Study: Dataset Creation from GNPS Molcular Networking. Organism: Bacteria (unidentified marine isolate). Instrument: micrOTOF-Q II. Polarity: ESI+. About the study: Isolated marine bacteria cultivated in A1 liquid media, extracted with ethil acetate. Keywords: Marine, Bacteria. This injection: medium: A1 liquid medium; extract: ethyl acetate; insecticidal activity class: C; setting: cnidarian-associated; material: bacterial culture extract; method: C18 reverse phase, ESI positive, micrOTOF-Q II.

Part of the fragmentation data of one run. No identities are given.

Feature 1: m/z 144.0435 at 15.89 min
89.991 16
97.004 23
98.002 30
111.952 7
112.047 26
113.024 100
113.981 16
114.105 6

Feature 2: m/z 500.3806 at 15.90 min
106.060 12
115.077 19
117.090 100
118.068 22
122.057 11
275.146 11
289.079 11
291.211 40
309.232 24
313.251 11
327.142 13
331.220 25
349.264 15
369.147 10
385.313 11
418.244 10
425.305 12
464.269 12
481.155 11
483.350 69
484.335 12
498.223 18

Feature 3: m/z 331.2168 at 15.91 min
91.048 28
105.066 25
107.080 17
109.065 18
115.049 20
119.079 30
144.077 23
260.100 16
273.173 18
275.193 20
277.218 100
285.150 17
287.087 29
300.165 39
301.170 83
302.174 28
303.119 20
312.320 21
315.180 75
316.182 55
329.090 26
329.229 18

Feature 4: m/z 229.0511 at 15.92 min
85.996 5
89.036 10
90.036 9
91.043 6
92.025 4
93.025 3
103.051 6
105.066 8
107.053 8
108.117 4
109.092 5
111.995 4
115.056 5
116.048 100
117.048 15
118.052 4
120.035 4
121.060 5
134.104 4
137.086 3
144.043 60
145.052 8

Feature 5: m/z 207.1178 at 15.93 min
91.054 100
92.059 14
93.061 43
94.027 40
95.051 58
97.060 36
103.055 36
105.066 59
106.061 50
107.085 24
108.098 39
112.034 19
117.050 43
120.043 50
133.098 39
135.106 32
137.055 60
137.168 22
147.098 43

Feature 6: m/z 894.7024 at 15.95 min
120.041 14
277.218 15
385.308 75
386.316 62
387.315 41
402.212 16
403.327 16
404.345 20
405.313 16
443.146 14
444.150 22
456.385 27
457.367 54
458.148 15
458.368 46
459.272 26
461.310 46
860.654 15
861.676 17
878.706 54
879.675 100
880.681 57

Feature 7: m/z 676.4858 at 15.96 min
107.079 21
270.155 18
293.150 20
299.127 25
311.156 16
314.176 16
335.210 20
351.212 45
353.238 19
365.269 49
371.113 16
371.250 64
377.236 22
395.223 18
430.216 23
461.307 26
641.445 100
642.439 43
643.418 21
660.453 19
674.063 17
674.383 21

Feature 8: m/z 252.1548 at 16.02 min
91.047 6
94.025 17
103.050 74
105.060 9
107.090 7
108.063 12
112.042 56
115.058 22
117.056 9
118.062 12
122.082 11
123.086 18
125.059 7
130.063 100
131.067 17
132.082 15
135.089 7
141.059 5
163.125 6
174.126 15
203.127 6
252.152 6

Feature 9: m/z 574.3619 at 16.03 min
136.077 21
298.205 15
312.229 14
357.272 13
362.204 48
363.210 15
366.279 12
376.220 53
383.303 15
411.297 37
433.293 13
447.276 36
461.276 80
462.279 19
475.287 78
476.298 33
529.344 16
530.335 14
546.358 34
547.363 25
560.350 19
574.354 100

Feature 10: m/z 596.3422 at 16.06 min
304.102 1
307.164 1
338.165 1
363.208 2
383.342 2
405.282 2
412.204 2
413.293 2
463.289 3
464.301 2
469.297 1
470.260 1
476.293 2
477.299 4
478.296 2
548.365 3
568.354 3
576.365 9
577.230 1
577.379 3
578.239 1
596.340 100

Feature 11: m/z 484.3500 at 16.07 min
91.046 32
97.061 66
107.065 36
119.095 34
122.059 42
183.118 32
271.084 54
273.111 36
308.173 32
313.261 42
343.127 34
347.268 33
375.161 32
395.708 39
430.266 32
431.303 36
440.133 45
449.328 36
452.158 40
455.135 33
468.145 46
482.299 100

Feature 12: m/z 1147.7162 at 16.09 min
362.207 11
376.220 12
377.224 3
411.296 4
433.278 3
447.293 5
461.276 12
462.278 4
475.290 19
476.292 6
529.337 4
546.363 8
574.360 100
575.362 38
576.362 8
1147.710 13

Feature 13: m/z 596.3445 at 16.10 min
136.080 2
290.189 1
319.182 1
356.192 1
364.215 2
378.220 1
413.315 1
455.256 3
463.283 6
469.259 2
470.292 1
476.281 3
477.298 4
478.300 1
531.341 1
532.334 1
548.373 2
568.341 3
569.347 2
576.362 17
577.369 5
596.340 100

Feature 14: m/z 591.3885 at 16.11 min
136.074 31
171.150 4
312.228 3
362.207 9
376.222 11
411.295 6
433.279 3
447.296 6
461.275 26
462.275 6
475.291 37
476.292 11
503.284 4
529.336 6
546.364 23
547.364 7
574.359 100
575.361 39
576.362 7

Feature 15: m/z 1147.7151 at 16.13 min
298.212 4
312.227 3
362.207 13
376.222 12
377.226 3
411.297 5
433.280 4
447.296 6
461.274 15
462.276 5
475.290 23
476.293 6
529.335 5
546.362 9
547.364 3
574.359 100
575.362 40
576.364 8
1147.712 15

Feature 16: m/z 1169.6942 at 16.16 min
362.216 3
376.221 5
462.283 3
475.287 8
476.292 5
546.360 5
574.359 28
575.366 24
576.358 5
596.341 100
597.343 35
598.340 7
1148.702 7
1149.743 4
1169.686 4

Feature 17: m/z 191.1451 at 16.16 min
89.995 24
103.059 29
108.074 41
113.051 44
117.057 38
118.987 14
119.054 100
121.968 31
122.058 28
134.072 24
145.086 27
149.122 16
174.073 11

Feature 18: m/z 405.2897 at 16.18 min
106.062 14
117.056 7
118.063 29
119.066 6
130.064 5
131.069 6
132.080 37
134.093 3
144.080 9
145.082 4
158.099 4
159.099 5
174.132 18
175.132 6
317.197 17
318.213 3
331.207 6
347.246 100
348.253 21
349.256 4
387.249 3
405.291 30

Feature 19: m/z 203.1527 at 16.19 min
91.049 33
93.053 38
94.058 24
102.047 10
103.061 9
106.064 30
115.060 16
117.055 100
118.064 91
119.073 22
122.057 9
123.103 8
128.059 16
129.064 13
130.064 24
132.076 10
134.095 13
143.077 6
144.083 11
156.081 5
157.084 5
168.083 5

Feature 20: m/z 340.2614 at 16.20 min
103.052 31
105.068 83
106.064 4
118.059 6
130.166 5
133.065 36
265.135 4
272.800 4
275.203 6
277.158 5
282.104 6
283.114 4
285.690 4
289.170 4
295.029 26
297.084 6
316.289 5
317.116 5
325.040 6
331.218 5
338.113 6
340.257 100

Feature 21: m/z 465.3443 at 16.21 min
105.076 17
121.070 18
144.083 24
286.152 18
331.210 100
339.076 21
349.167 18
356.160 22
359.249 23
367.272 17
391.302 17
413.310 22
429.282 21
433.321 32
436.212 19
445.221 21
447.322 18
448.726 21
449.219 19
450.080 21
463.164 33
463.279 54

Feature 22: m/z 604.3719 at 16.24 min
130.041 17
136.065 17
260.097 17
272.190 19
279.138 31
333.188 21
378.193 36
390.259 18
392.220 34
407.230 21
425.305 29
458.204 20
465.767 19
475.275 23
491.284 100
492.283 51
505.296 19
550.339 22
570.329 24
574.350 36
576.374 51
604.369 67

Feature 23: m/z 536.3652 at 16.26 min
118.059 17
148.075 14
287.147 22
335.231 23
336.240 14
347.203 15
353.233 19
355.260 24
363.199 27
390.273 16
419.248 14
420.258 16
421.153 14
475.307 14
481.372 22
482.272 20
499.390 19
519.319 73
520.313 40
533.313 16
534.152 25
534.329 100

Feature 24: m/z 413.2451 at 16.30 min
98.098 5
99.042 39
100.044 8
119.059 5
127.037 100
146.060 3
257.083 3
274.073 4
275.061 3
281.073 5
300.131 5
313.151 10
341.227 5
364.687 3
394.294 3
396.108 3
398.165 3
411.242 6

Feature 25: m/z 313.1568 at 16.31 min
91.053 19
96.088 12
102.090 100
105.068 15
112.010 10
116.104 16
117.069 9
158.156 41
257.057 9
262.233 11
266.088 9
267.191 11
270.306 9
275.206 20
277.212 20
278.216 12
291.174 11
294.212 9
294.988 10
295.237 15
296.122 16
311.205 10

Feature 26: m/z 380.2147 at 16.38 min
105.068 1
130.065 3
141.068 1
174.043 1
297.131 1
298.133 12
299.141 2
347.277 1
363.205 1
378.130 1
378.238 1
380.215 100

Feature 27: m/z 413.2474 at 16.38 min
99.041 71
100.044 5
119.067 11
126.053 4
127.038 100
128.036 4
129.069 3
145.109 3
146.036 3
187.128 3
256.162 3
284.103 3
305.191 3
313.162 18
318.112 3
335.176 3
339.160 5
361.254 4
394.054 4
402.235 4
411.233 10
411.337 5

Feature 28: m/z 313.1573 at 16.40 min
99.065 4
102.089 100
105.065 11
113.024 4
117.065 5
124.081 6
148.055 5
158.154 70
251.075 5
267.083 5
268.140 5
276.194 6
277.213 8
282.212 5
292.707 7
293.100 5
294.110 5
295.220 13
297.239 5
311.107 9
311.263 19
313.156 16

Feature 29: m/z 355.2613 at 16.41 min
121.088 20
132.087 23
168.081 12
259.164 11
271.152 65
272.166 20
275.112 18
291.188 12
292.133 11
296.084 12
301.167 19
303.210 11
309.152 17
314.202 11
321.208 11
331.201 16
337.199 27
338.126 12
338.251 16
339.266 11
353.235 46
355.256 100

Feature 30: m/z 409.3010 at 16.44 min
96.042 100
105.066 41
107.080 14
110.061 19
265.194 19
273.213 45
277.116 13
284.086 28
285.274 21
313.251 21
329.153 13
331.265 46
332.267 20
353.225 13
355.255 63
356.272 29
373.262 36
374.276 18
391.275 25
392.168 14
392.255 16
393.213 20
